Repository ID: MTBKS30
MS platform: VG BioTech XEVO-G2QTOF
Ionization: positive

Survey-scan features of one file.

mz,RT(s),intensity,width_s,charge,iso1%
183.100,240,1.5e2,4,-,-
157.085,240,1.4e2,3,-,-
128.951,240,3.1e2,2,-,-
251.134,240,1.6e2,17,-,-
535.155,240,1.6e2,3,-,-
346.163,240,1.5e2,3,-,-
582.145,240,3.3e2,3,-,-
177.051,240,2.4e2,4,-,-
182.983,240,2.3e2,6,-,-
186.955,241,3.3e2,3,-,-
112.018,241,2.3e2,9,-,-
252.088,241,3.0e2,2,-,-
182.989,241,2.4e2,7,-,-
202.948,241,1.7e2,2,-,-
857.348,241,1.7e2,3,-,-
155.106,241,1.4e2,5,-,-
836.299,241,4.0e2,2,-,-
341.064,242,2.1e2,3,-,-
533.129,242,2.0e2,10,-,-
734.126,242,2.9e2,4,-,-
156.964,242,1.4e2,2,-,-
733.920,242,2.9e2,1,-,-
447.186,242,2.0e2,3,-,-
917.410,242,1.6e2,3,-,-
391.157,242,1.6e2,2,-,-
167.107,242,1.3e2,8,-,-
111.079,242,1.2e2,5,-,-
169.977,242,2.7e2,12,-,-
777.255,242,2.7e2,2,-,-
916.890,242,2.0e2,2,-,-
572.245,242,1.8e2,3,-,-
223.130,242,1.3e2,3,-,-
110.019,243,3.5e2,30,-,-
837.291,243,2.4e2,4,-,-
734.330,243,2.1e2,2,-,-
181.124,243,1.9e2,17,-,-
734.116,243,2.9e2,2,-,-
733.727,243,2.6e2,2,-,-
188.955,243,1.7e2,3,-,-
89.506,243,1.6e2,10,-,-
652.239,243,1.6e2,4,-,-
283.166,243,1.4e2,3,-,-
916.281,243,2.6e2,3,-,-
171.995,243,2.1e2,6,-,-
202.953,243,1.8e2,5,-,-
272.542,244,2.4e2,4,-,-
207.136,244,1.6e2,7,-,-
191.148,246,1.9e2,6,-,-
289.065,246,1.9e2,6,-,-
130.051,248,2.6e2,7,-,-
225.148,248,1.9e2,8,-,-
148.061,248,1.2e2,21,-,-
447.094,249,4.1e2,5,-,-
182.983,249,2.7e2,7,-,-
110.020,249,4.4e2,5,-,-
133.098,249,1.2e2,6,-,-
644.178,250,1.4e2,3,-,-
184.984,250,1.3e2,5,-,-
653.148,251,3.1e2,3,-,-
169.975,251,3.0e2,3,-,-
821.270,251,2.6e2,4,-,-
182.986,251,2.2e2,6,-,-
154.989,251,1.7e2,9,-,-
402.142,251,1.5e2,3,-,-
130.007,251,3.8e2,3,-,-
507.208,252,4.1e2,3,-,-
613.203,252,2.8e2,3,-,-
221.152,252,2.3e2,7,-,-
102.013,252,1.9e2,10,-,-
315.134,252,3.3e2,5,-,-
582.218,252,2.4e2,2,-,-
169.980,252,2.3e2,9,-,-
171.991,252,2.0e2,10,-,-
345.155,252,1.7e2,4,-,-
835.293,253,2.8e2,3,-,-
625.170,253,2.7e2,6,-,-
143.039,253,1.9e2,16,-,-
549.167,253,1.7e2,8,-,-
625.190,254,2.1e2,5,-,-
155.106,254,1.8e2,6,-,-
301.035,254,2.6e2,4,-,-
128.951,254,2.4e2,6,-,-
552.098,255,4.2e2,6,-,-
109.100,257,3.2e2,4,-,-
112.017,257,2.8e2,14,-,-
501.225,257,1.8e2,5,-,-
387.201,257,1.6e2,5,-,-
502.223,257,1.4e2,3,-,-
188.957,257,1.2e2,10,-,-
193.156,257,1.2e2,3,-,-
547.213,258,3.2e2,3,1,19
147.041,258,1.4e2,5,-,-
763.146,258,1.3e2,4,-,-
197.117,259,3.8e2,6,-,-
237.146,259,2.7e2,5,-,-
580.199,259,1.8e2,4,-,-
308.087,259,1.7e2,7,-,-
195.139,259,1.7e2,4,-,-
153.124,259,1.6e2,6,-,-
233.115,259,1.4e2,4,-,-
190.952,259,1.4e2,7,-,-
181.120,259,1.5e2,9,-,-
207.138,260,2.4e2,9,-,-
637.181,260,2.1e2,5,-,-
484.208,260,1.2e2,7,-,-
163.036,260,3.2e2,11,-,-
401.160,260,2.8e2,4,-,-
255.156,260,2.2e2,6,-,-
149.930,260,1.5e2,14,-,-
254.158,261,4.2e2,3,-,-
182.982,261,1.8e2,7,-,-
173.129,261,2.5e2,5,-,-
405.126,262,3.9e2,5,1,20
424.115,262,2.9e2,2,-,-
417.270,262,2.0e2,5,-,-
154.989,262,1.5e2,9,-,-
182.988,262,1.4e2,5,-,-
416.275,263,2.9e2,5,-,-
409.152,265,3.0e2,4,-,-
188.955,265,1.6e2,6,-,-
582.211,265,2.7e2,4,-,-
169.974,265,2.6e2,9,-,-
448.215,265,2.6e2,3,-,-
375.241,265,1.5e2,4,-,-
190.956,265,1.3e2,6,-,-
318.068,265,2.6e2,3,-,-
606.264,265,2.2e2,4,-,-
147.930,265,1.6e2,7,-,-
210.165,265,1.3e2,9,-,-
141.087,266,2.2e2,6,-,-
163.149,266,2.0e2,2,-,-
788.207,266,1.3e2,2,-,-
744.936,267,2.9e2,2,-,-
253.139,267,2.4e2,4,-,-
233.124,267,1.6e2,3,-,-
211.137,267,1.4e2,3,-,-
141.091,267,3.0e2,17,-,-
744.744,267,2.3e2,3,-,-
251.133,267,1.9e2,3,-,-
184.983,267,1.7e2,6,-,-
151.038,267,1.5e2,3,-,-
471.163,267,1.5e2,2,-,-
143.041,267,1.5e2,7,-,-
639.188,267,1.3e2,2,-,-
399.262,268,1.2e2,2,-,-
143.038,268,2.0e2,4,-,-
254.153,268,1.5e2,2,-,-
123.080,268,1.4e2,4,-,-
219.119,269,2.4e2,3,-,-
583.220,269,2.3e2,4,-,-
149.046,269,2.1e2,4,-,-
251.137,269,1.7e2,2,-,-
102.012,269,1.4e2,9,-,-
837.297,269,2.3e2,4,-,-
565.218,269,2.2e2,3,-,-
186.962,269,1.8e2,4,-,-
109.101,269,1.7e2,6,-,-
588.247,269,1.7e2,4,-,-
199.989,269,1.5e2,4,-,-
586.253,269,1.4e2,3,-,-
511.193,269,1.2e2,4,-,-
130.008,270,3.6e2,6,-,-
294.633,270,2.6e2,4,-,-
197.117,270,2.4e2,2,-,-
154.993,270,2.1e2,8,-,-
130.053,270,1.6e2,5,-,-
511.206,270,1.2e2,6,-,-
112.019,270,2.8e2,7,-,-
588.265,270,2.0e2,7,-,-
151.034,270,1.5e2,8,-,-
424.118,271,2.2e2,5,-,-
184.988,271,1.4e2,4,-,-
650.236,271,1.4e2,7,-,-
594.312,271,2.6e2,5,-,-
630.207,271,2.4e2,6,-,-
149.135,271,2.3e2,5,-,-
411.156,271,1.8e2,6,-,-
778.258,273,2.3e2,5,-,-
207.134,273,2.3e2,7,-,-
417.261,273,1.8e2,5,-,-
89.507,273,1.7e2,4,-,-
181.123,273,1.5e2,4,-,-
141.958,273,1.5e2,6,-,-
102.015,273,1.2e2,6,-,-
169.977,274,2.7e2,7,-,-
193.156,274,2.5e2,5,-,-
182.986,274,1.8e2,9,-,-
411.173,274,1.7e2,4,-,-
135.115,274,1.2e2,2,-,-
253.145,275,2.8e2,7,-,-
301.067,275,1.9e2,3,-,-
149.131,275,1.7e2,5,-,-
450.231,275,1.7e2,4,-,-
465.116,275,1.7e2,4,-,-
235.134,275,1.3e2,6,-,-
678.247,275,1.8e2,3,-,-
727.205,275,1.9e2,3,-,-
233.156,275,1.9e2,6,-,-
125.096,275,1.9e2,3,-,-
237.149,275,1.6e2,2,-,-
650.212,275,1.6e2,5,-,-
579.200,275,1.4e2,2,-,-
705.213,276,2.4e2,2,-,-
211.129,276,2.0e2,5,-,-
202.955,276,1.6e2,5,-,-
251.129,276,1.5e2,2,-,-
253.140,276,2.3e2,2,-,-
153.125,276,1.5e2,2,-,-
745.214,276,1.3e2,2,-,-
130.049,276,2.1e2,2,-,-
727.190,276,1.6e2,2,-,-
195.137,276,1.5e2,1,-,-
590.276,277,2.9e2,5,-,-
169.981,277,2.7e2,2,-,-
608.271,277,2.2e2,2,-,-
193.121,277,1.5e2,4,-,-
308.093,277,1.2e2,1,-,-
609.296,277,2.3e2,3,-,-
836.270,277,1.6e2,3,-,-
449.106,277,3.7e2,2,-,-
236.143,277,2.5e2,2,-,-
154.987,277,1.4e2,2,-,-
863.962,277,1.3e2,2,-,-
590.289,278,3.3e2,1,-,-
433.117,278,2.3e2,3,-,-
469.151,278,1.5e2,1,-,-
112.017,278,3.2e2,4,-,-
243.083,278,1.8e2,2,-,-
727.181,278,1.7e2,1,-,-
625.163,278,3.0e2,3,-,-
191.146,278,2.7e2,1,-,-
110.020,278,4.1e2,3,-,-
143.040,278,2.2e2,2,-,-
576.279,278,1.7e2,2,-,-
202.951,278,1.6e2,10,-,-
835.287,278,1.5e2,3,-,-
190.959,278,1.3e2,4,-,-
171.992,278,2.2e2,9,-,-
184.984,279,2.2e2,5,-,-
128.948,279,1.7e2,1,-,-
215.107,279,1.7e2,2,-,-
243.095,279,1.6e2,2,-,-
211.134,279,1.3e2,1,-,-
604.257,279,2.1e2,5,-,-
565.123,279,1.8e2,2,-,-
650.198,279,1.5e2,2,-,-
588.263,279,1.4e2,1,-,-
777.241,279,2.4e2,2,-,-
650.228,279,2.2e2,4,-,-
631.215,279,1.4e2,2,-,-
450.122,280,2.0e2,5,-,-
182.982,280,1.8e2,6,-,-
450.106,280,3.1e2,2,-,-
423.100,280,3.0e2,3,-,-
169.977,280,3.6e2,2,-,-
111.521,280,1.6e2,3,-,-
605.257,280,1.6e2,5,-,-
171.101,280,1.5e2,4,-,-
282.183,280,1.3e2,3,-,-
154.990,281,2.4e2,7,-,-
609.162,281,2.0e2,4,-,-
125.096,281,1.9e2,4,-,-
606.262,281,1.6e2,3,-,-
188.957,281,1.3e2,4,-,-
221.153,281,1.3e2,4,-,-
355.102,282,2.1e2,3,-,-
609.171,282,1.9e2,4,-,-
163.037,282,1.8e2,4,-,-
130.050,282,1.8e2,6,-,-
620.260,282,1.5e2,3,-,-
195.138,282,1.2e2,5,-,-
130.966,283,3.7e2,16,-,-
535.214,283,2.6e2,4,-,-
806.316,283,1.5e2,3,-,-
99.078,283,1.3e2,3,-,-
128.951,283,2.8e2,6,-,-
143.039,283,2.0e2,5,-,-
202.952,283,1.8e2,1,-,-
816.268,283,1.6e2,2,-,-
690.236,283,1.4e2,3,-,-
143.107,283,1.2e2,6,-,-
834.299,283,2.2e2,3,-,-
175.145,283,1.3e2,2,-,-
731.651,283,1.9e2,2,-,-
636.258,283,1.2e2,2,-,-
648.227,284,1.5e2,2,-,-
834.277,284,4.3e2,2,-,-
169.976,284,2.3e2,3,-,-
546.204,284,1.5e2,3,-,-
566.209,284,1.5e2,2,-,-
181.124,284,1.3e2,2,-,-
102.012,284,1.2e2,4,-,-
630.206,284,4.2e2,4,-,-
211.134,284,1.9e2,3,-,-
193.162,284,1.6e2,3,-,-
148.062,284,1.2e2,6,-,-
878.180,285,2.6e2,1,-,-
457.203,285,2.6e2,3,-,-
625.158,285,1.4e2,2,-,-
877.773,285,2.9e2,3,-,-
457.213,285,2.5e2,2,-,-
877.976,285,2.0e2,2,-,-
643.166,285,1.9e2,4,-,-
1006.408,285,1.4e2,3,1,58
225.147,285,1.3e2,8,-,-
209.155,285,2.5e2,6,-,-
285.632,285,2.4e2,3,-,-
878.158,285,1.9e2,2,-,-
439.196,285,1.8e2,3,-,-
197.119,285,1.7e2,2,-,-
102.034,285,1.2e2,2,-,-
157.997,285,3.0e2,2,-,-
705.234,285,3.0e2,2,-,-
133.101,285,2.0e2,3,-,-
606.272,285,2.0e2,6,1,56
211.172,285,1.5e2,4,-,-
529.195,285,1.4e2,2,-,-
822.307,285,1.4e2,3,-,-
1096.972,285,1.4e2,2,-,-
878.393,285,1.3e2,3,-,-
171.139,285,1.2e2,2,-,-
634.233,286,3.2e2,4,-,-
565.213,286,2.9e2,3,-,-
692.231,286,2.6e2,4,-,-
509.183,286,2.5e2,3,-,-
611.176,286,1.8e2,4,-,-
513.201,286,1.2e2,4,-,-
822.294,287,2.0e2,7,-,-
560.399,287,1.9e2,3,-,-
211.130,287,1.6e2,3,-,-
143.105,287,1.5e2,7,-,-
877.962,287,1.3e2,8,-,-
169.969,287,1.2e2,2,-,-
821.267,287,2.6e2,4,-,-
427.167,287,2.4e2,3,-,-
651.209,288,2.9e2,5,-,-
359.153,288,1.5e2,5,-,-
186.956,289,2.9e2,9,-,-
661.254,289,1.6e2,5,-,-
690.208,289,2.1e2,3,1,44
527.184,291,1.8e2,4,-,-
209.151,291,1.8e2,5,-,-
171.990,291,1.6e2,9,-,-
400.355,291,1.5e2,4,-,-
1048.559,291,1.5e2,3,-,-
325.110,291,1.4e2,6,-,-
209.160,291,1.2e2,3,-,-
543.761,292,2.7e2,3,-,-
251.134,292,1.3e2,2,-,-
650.206,293,2.5e2,6,-,-
207.069,293,2.0e2,3,-,-
569.238,293,1.3e2,2,-,-
650.218,293,3.6e2,3,-,-
779.239,293,1.4e2,2,-,-
459.225,293,2.2e2,4,-,-
125.094,293,2.0e2,4,-,-
554.263,293,1.5e2,3,-,-
571.257,294,3.7e2,4,-,-
655.165,294,3.4e2,3,-,-
449.105,294,2.1e2,3,-,-
505.208,294,1.7e2,3,-,-
484.276,294,1.5e2,3,-,-
191.141,295,3.3e2,2,-,-
154.992,295,1.7e2,2,-,-
818.302,295,1.5e2,2,-,-
439.200,295,4.1e2,4,1,39
181.119,295,1.9e2,2,-,-
529.202,295,1.8e2,1,-,-
199.982,295,1.5e2,2,-,-
611.192,295,1.4e2,2,-,-
593.171,295,1.4e2,1,-,-
137.098,295,1.3e2,4,-,-
209.152,295,2.6e2,1,-,-
421.182,295,1.8e2,2,-,-
184.986,295,1.8e2,4,-,-
148.060,295,1.6e2,2,-,-
545.206,295,1.5e2,5,-,-
133.100,295,1.5e2,1,-,-
779.244,295,1.4e2,1,-,-
495.168,295,1.4e2,1,-,-
193.122,295,1.3e2,4,-,-
405.284,295,1.2e2,3,-,-
457.208,296,3.4e2,3,-,-
501.212,296,4.0e2,3,1,32
128.950,296,2.8e2,3,-,-
513.211,296,1.9e2,1,-,-
102.013,296,1.9e2,2,-,-
165.127,296,1.3e2,2,-,-
609.178,296,4.0e2,3,-,-
511.200,296,3.4e2,3,1,45
421.194,296,2.8e2,1,-,-
618.237,296,2.4e2,1,-,-
143.040,296,2.0e2,1,-,-
527.180,296,1.5e2,2,-,-
611.170,296,3.0e2,1,1,46
209.155,296,2.4e2,2,-,-
149.930,296,1.8e2,7,-,-
195.138,296,1.7e2,3,-,-
309.205,296,1.4e2,1,-,-
133.102,296,2.1e2,2,-,-
